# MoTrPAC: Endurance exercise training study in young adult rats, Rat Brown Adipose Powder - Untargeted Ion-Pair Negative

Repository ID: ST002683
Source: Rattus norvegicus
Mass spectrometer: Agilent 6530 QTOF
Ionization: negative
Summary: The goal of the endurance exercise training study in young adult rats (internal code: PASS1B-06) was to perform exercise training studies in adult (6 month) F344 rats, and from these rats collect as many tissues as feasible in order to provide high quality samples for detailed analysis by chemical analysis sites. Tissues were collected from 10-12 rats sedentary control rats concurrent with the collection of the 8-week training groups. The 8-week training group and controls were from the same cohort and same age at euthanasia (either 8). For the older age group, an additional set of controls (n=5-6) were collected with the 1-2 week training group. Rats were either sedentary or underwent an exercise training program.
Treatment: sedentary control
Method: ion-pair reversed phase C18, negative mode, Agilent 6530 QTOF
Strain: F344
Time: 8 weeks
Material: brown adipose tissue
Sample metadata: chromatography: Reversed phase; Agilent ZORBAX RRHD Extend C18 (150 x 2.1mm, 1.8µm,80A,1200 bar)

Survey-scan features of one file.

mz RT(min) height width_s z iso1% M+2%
929.997 14.35 2.5e3 27 - - -
927.995 14.35 2.5e3 34 - - -
956.991 14.35 2.4e3 39 - - -
994.215 14.35 2.4e3 6 - - -
925.999 14.35 2.3e3 34 - - -
931.994 14.35 2.3e3 33 1 86 -
744.924 14.37 5.6e3 4 - - -
544.260 14.37 4.3e3 32 - - -
1134.010 14.37 4.1e3 40 - - -
1072.007 14.37 4.0e3 32 - - -
1092.005 14.37 3.8e3 38 - - -
998.002 14.37 3.7e3 24 - - -
498.334 14.37 3.7e3 5 - - -
1124.006 14.37 3.6e3 40 - - -
1070.004 14.37 3.5e3 42 - - -
1023.999 14.37 3.4e3 38 - - -
1190.014 14.37 3.4e3 42 - - -
1026.001 14.37 3.4e3 35 - - -
995.995 14.37 3.2e3 27 - - -
970.000 14.37 3.2e3 34 - - -
975.998 14.37 3.2e3 36 - - -
958.000 14.37 3.0e3 31 - - -
560.257 14.37 3.0e3 7 - - -
1000.001 14.37 2.9e3 36 - - -
1032.011 14.37 2.9e3 20 - - -
961.992 14.37 2.8e3 22 - - -
945.997 14.37 2.6e3 21 - - -
98.953 14.37 2.4e3 28 - - -
954.997 14.37 2.4e3 31 - - -
968.001 14.37 2.3e3 29 - - -
389.294 14.39 7.6e3 38 - - -
520.060 14.39 6.3e3 4 - - -
435.086 14.39 5.5e3 5 - - -
690.008 14.39 4.8e3 4 - - -
605.034 14.39 4.7e3 5 - - -
774.982 14.39 4.2e3 6 - - -
1138.010 14.39 3.8e3 41 - - -
1160.011 14.39 3.6e3 42 - - -
1152.010 14.39 3.6e3 41 - - -
1086.009 14.39 3.6e3 37 - - -
1194.014 14.39 3.6e3 37 - - -
1066.006 14.39 3.6e3 37 - - -
1058.003 14.39 3.3e3 41 1 106 -
987.995 14.39 3.3e3 30 - - -
1016.003 14.39 3.1e3 36 - - -
951.998 14.39 3.0e3 38 - - -
937.997 14.39 3.0e3 36 - - -
1012.989 14.39 3.0e3 36 - - -
947.997 14.39 2.5e3 39 - - -
930.988 14.39 2.3e3 33 - - -
942.987 14.39 2.3e3 22 - - -
440.142 14.40 5.3e3 5 1 31 -
1018.272 14.40 4.1e3 7 1 42 -
1104.007 14.40 4.1e3 36 - - -
567.295 14.40 4.0e3 5 - - -
1052.004 14.40 3.8e3 40 - - -
1162.010 14.40 3.6e3 43 - - -
1174.013 14.40 3.6e3 41 - - -
397.124 14.40 3.5e3 5 - - -
1164.014 14.40 3.5e3 41 - - -
1188.012 14.40 3.3e3 41 - - -
1028.003 14.40 3.3e3 33 - - -
654.381 14.40 3.1e3 5 1 44 -
610.356 14.40 2.3e3 6 - - -
298.233 14.42 6.1e3 4 - - -
723.016 14.42 4.3e3 10 1 58 -
1166.011 14.42 3.6e3 39 - - -
1130.013 14.42 3.5e3 40 - - -
1054.008 14.42 3.4e3 35 - - -
384.117 14.42 3.3e3 8 - - -
698.405 14.42 3.0e3 7 - - -
993.996 14.42 2.9e3 36 - - -
742.429 14.42 2.9e3 6 - - -
503.297 14.44 1.1e4 5 1 28 -
948.238 14.44 8.8e3 7 1 38 -
309.142 14.44 7.1e3 14 1 26 -
566.291 14.44 4.9e3 5 - - -
1142.009 14.44 4.0e3 40 - - -
989.998 14.44 3.9e3 34 - - -
1172.014 14.44 3.7e3 42 - - -
1010.000 14.44 3.5e3 35 - - -
972.003 14.44 2.9e3 33 - - -
940.001 14.44 2.9e3 26 - - -
955.994 14.44 2.7e3 37 - - -
985.999 14.44 2.6e3 42 - - -
390.297 14.44 2.5e3 36 - - -
545.258 14.44 2.4e3 23 - - -
936.001 14.44 2.3e3 25 - - -
1061.913 14.45 7.3e3 10 - - -
957.168 14.45 6.6e3 8 1 50 26
520.268 14.45 4.1e3 5 - - -
1050.006 14.45 3.5e3 37 - - -
1114.011 14.45 3.3e3 42 - - -
648.312 14.45 3.2e3 5 - - -
1105.999 14.45 2.9e3 19 - - -
1006.001 14.45 2.8e3 40 - - -
933.996 14.45 2.6e3 32 - - -
1054.993 14.45 2.5e3 6 - - -
970.220 14.45 2.5e3 9 - - -
891.965 14.47 1.1e4 11 1 32 25
503.362 14.47 1.1e4 4 - - -
617.272 14.47 1.0e4 7 1 46 21
787.220 14.47 9.9e3 8 1 41 22
702.246 14.47 9.0e3 7 1 36 23
976.944 14.47 8.4e3 11 - - -
872.194 14.47 8.4e3 8 1 47 25
595.289 14.47 8.2e3 7 1 37 -
354.212 14.47 5.9e3 8 - - -
1042.141 14.47 5.9e3 8 1 47 27
1146.886 14.47 5.8e3 10 - - -
379.142 14.47 5.6e3 9 - - -
1127.115 14.47 5.4e3 8 1 47 31
1168.014 14.47 3.8e3 38 - - -
1060.004 14.47 3.5e3 21 - - -
365.221 14.47 3.3e3 4 - - -
796.491 14.47 2.5e3 7 1 56 -
1022.378 14.47 2.3e3 4 - - -
472.321 14.49 4.3e3 6 - - -
1158.011 14.49 4.0e3 39 - - -
949.996 14.49 2.6e3 42 - - -
556.259 14.49 2.4e3 8 - - -
794.925 14.50 6.3e3 5 - - -
632.262 14.50 2.6e3 14 - - -
1061.991 14.52 5.2e3 4 - - -
965.998 14.52 3.6e3 30 - - -
1044.297 14.54 9.3e3 6 1 48 16
291.187 14.54 5.3e3 4 - - -
388.233 14.55 7.4e3 5 - - -
809.575 14.55 6.8e3 20 - - -
279.153 14.55 5.4e3 10 - - -
564.296 14.55 4.1e3 5 - - -
1066.277 14.55 3.2e3 6 - - -
913.999 14.55 2.4e3 27 - - -
899.985 14.55 2.4e3 13 - - -
581.315 14.57 5.0e3 5 - - -
494.313 14.57 4.2e3 34 1 45 -
1126.003 14.57 3.2e3 15 - - -
529.272 14.57 2.8e3 4 - - -
998.256 14.57 2.6e3 6 - - -
768.212 14.59 9.0e3 5 1 27 -
990.961 14.59 7.2e3 11 - - -
283.230 14.59 6.3e3 5 - - -
611.362 14.59 5.4e3 11 1 40 -
853.186 14.59 4.8e3 5 - - -
938.159 14.59 3.6e3 4 - - -
1023.133 14.59 3.0e3 5 - - -
100.930 14.59 2.8e3 48 - - -
1147.001 14.59 2.3e3 10 - - -
1095.006 14.59 2.3e3 9 - - -
821.010 14.60 1.2e4 14 1 28 12
529.314 14.60 9.4e3 4 1 35 -
1075.953 14.60 5.0e3 6 - - -
974.257 14.60 4.1e3 10 1 41 -
1160.912 14.60 3.7e3 5 - - -
573.358 14.60 3.1e3 5 - - -
570.311 14.60 3.0e3 25 - - -
505.329 14.62 9.6e3 5 - - -
905.983 14.62 8.5e3 11 1 33 24
985.204 14.62 7.5e3 7 1 44 -
1070.178 14.62 6.1e3 7 1 39 27
754.497 14.62 4.8e3 5 - - -
1155.153 14.62 4.6e3 7 1 57 -
374.154 14.62 4.2e3 10 - - -
527.309 14.62 3.3e3 10 - - -
1062.001 14.62 2.7e3 10 - - -
565.313 14.62 2.6e3 11 - - -
631.289 14.62 2.6e3 8 - - -
1071.999 14.62 2.3e3 6 - - -
505.334 14.64 9.7e3 9 - - -
844.928 14.64 5.4e3 5 - - -
745.448 14.64 5.3e3 4 - - -
227.196 14.64 4.6e3 6 - - -
602.317 14.64 2.9e3 7 - - -
900.229 14.65 1.1e4 7 1 40 18
557.413 14.65 8.4e3 5 - - -
810.572 14.65 3.4e3 21 1 43 -
293.170 14.65 2.7e3 6 - - -
1149.404 14.65 2.7e3 7 1 63 -
393.163 14.67 1.2e4 7 - - -
808.573 14.67 1.0e4 19 - - -
314.164 14.67 8.8e3 7 - - -
824.538 14.67 8.3e3 9 1 63 36
497.296 14.67 3.1e3 29 - - -
676.141 14.69 1.1e4 5 - - -
824.528 14.69 9.3e3 9 1 56 32
734.389 14.69 9.2e3 4 1 45 -
840.338 14.69 9.2e3 5 1 56 -
865.417 14.69 8.3e3 3 - - -
503.215 14.69 8.1e3 4 - - -
925.312 14.69 7.3e3 4 - - -
687.415 14.69 6.9e3 5 - - -
323.159 14.69 6.8e3 10 - - -
733.381 14.69 6.2e3 4 - - -
934.584 14.69 6.2e3 4 - - -
761.115 14.69 6.2e3 5 - - -
1010.287 14.69 4.6e3 4 - - -
1095.264 14.69 3.7e3 5 - - -
931.063 14.69 3.2e3 4 - - -
478.134 14.69 2.8e3 8 - - -
1016.024 14.69 2.6e3 12 - - -
